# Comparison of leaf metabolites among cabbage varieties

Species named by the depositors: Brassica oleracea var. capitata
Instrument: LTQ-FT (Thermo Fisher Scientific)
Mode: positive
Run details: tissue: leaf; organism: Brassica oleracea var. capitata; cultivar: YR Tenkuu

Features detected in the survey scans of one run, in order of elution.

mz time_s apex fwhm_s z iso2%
359.752 2769 1.6e4 32 - -
541.614 2769 1.4e4 19 - -
565.349 2769 9.9e3 17 - -
343.266 2769 7.5e3 11 - -
546.278 2769 7.2e3 15 - -
727.349 2771 1.4e4 36 - -
266.232 2773 2.8e4 11 - -
327.271 2773 1.9e4 7 - -
1125.759 2773 9.0e3 15 - -
551.331 2773 5.8e3 32 - -
1125.612 2774 1.3e4 13 - -
391.284 2774 1.1e4 19 - -
378.018 2774 9.8e3 19 - -
610.271 2774 9.3e3 15 - -
381.035 2778 4.0e4 9 - -
308.000 2778 3.2e4 13 - -
382.029 2778 3.1e4 30 - -
345.282 2778 1.8e4 21 - -
739.454 2778 1.2e4 65 - -
237.187 2778 7.4e3 26 - -
811.879 2778 6.9e3 8 - -
718.547 2780 2.2e4 45 - -
1121.731 2780 1.3e4 48 - -
1139.573 2782 1.1e4 54 - -
727.381 2782 7.8e3 11 - -
756.589 2782 7.6e3 15 - -
811.402 2784 2.2e4 43 - -
958.646 2784 1.6e4 59 - -
1102.619 2784 1.0e4 34 - -
694.452 2784 9.0e3 42 - -
266.232 2786 3.1e4 26 - -
555.182 2786 8.0e3 22 - -
1124.722 2788 2.4e4 11 - -
1219.778 2788 1.2e4 43 - -
630.191 2788 1.1e4 28 - -
327.271 2789 3.1e4 34 - -
495.114 2789 2.2e4 92 - -
482.324 2789 2.0e4 15 - -
1066.640 2789 1.2e4 45 - -
378.018 2789 1.2e4 17 - -
377.049 2791 7.7e3 37 - -
308.000 2793 2.8e4 21 - -
379.029 2793 1.3e4 70 - -
811.904 2793 1.3e4 17 - -
1104.706 2793 1.1e4 21 - -
1101.767 2793 8.3e3 33 - -
381.025 2793 7.2e3 15 - -
311.994 2795 1.1e4 26 - -
579.270 2795 7.7e3 9 - -
1142.656 2797 8.6e3 30 - -
554.188 2797 4.7e3 17 - -
551.351 2799 3.2e4 15 - -
338.341 2799 1.6e4 28 - -
617.514 2799 1.4e4 26 - -
1125.724 2799 9.8e3 9 - -
376.051 2799 9.5e3 45 - -
756.516 2799 7.1e3 33 - -
1132.739 2801 2.8e4 190 - -
309.997 2801 2.6e4 32 - -
545.943 2801 9.8e3 22 - -
253.086 2802 1.3e4 33 - -
733.465 2802 8.9e3 26 - -
643.587 2802 8.7e3 32 - -
641.270 2804 1.8e4 26 - -
397.383 2804 1.7e4 45 - -
1102.635 2804 7.7e3 11 - -
345.282 2806 1.8e4 32 - -
756.572 2806 7.4e3 17 - -
810.340 2806 7.4e3 13 - -
382.029 2808 3.2e4 11 - -
625.275 2808 2.0e4 76 - -
376.021 2808 1.6e4 20 - -
378.019 2808 1.3e4 35 - -
609.238 2808 1.2e4 40 - -
519.138 2808 1.1e4 34 - -
726.300 2808 6.6e3 22 - -
716.536 2808 5.7e3 11 - -
541.281 2810 3.5e4 31 - -
308.000 2812 3.3e4 25 - -
327.271 2812 3.1e4 14 - -
469.353 2812 2.9e4 33 - -
981.975 2812 1.0e4 15 - -
610.272 2812 7.8e3 15 - -
612.289 2814 1.1e4 20 - -
223.560 2814 9.3e3 16 - -
539.614 2815 1.2e4 23 - -
1118.793 2817 9.4e3 20 - -
554.187 2819 7.7e3 23 - -
1123.794 2819 5.6e3 18 - -
266.233 2821 2.3e4 16 - -
541.615 2821 1.4e4 16 - -
1142.657 2821 1.3e4 41 - -
1101.633 2821 1.3e4 45 - -
810.937 2821 1.2e4 16 - -
376.022 2823 1.6e4 18 - -
391.284 2823 9.0e3 47 - -
628.171 2824 8.7e3 60 - -
309.997 2826 2.6e4 11 - -
338.341 2826 1.5e4 38 - -
223.562 2828 1.1e4 54 - -
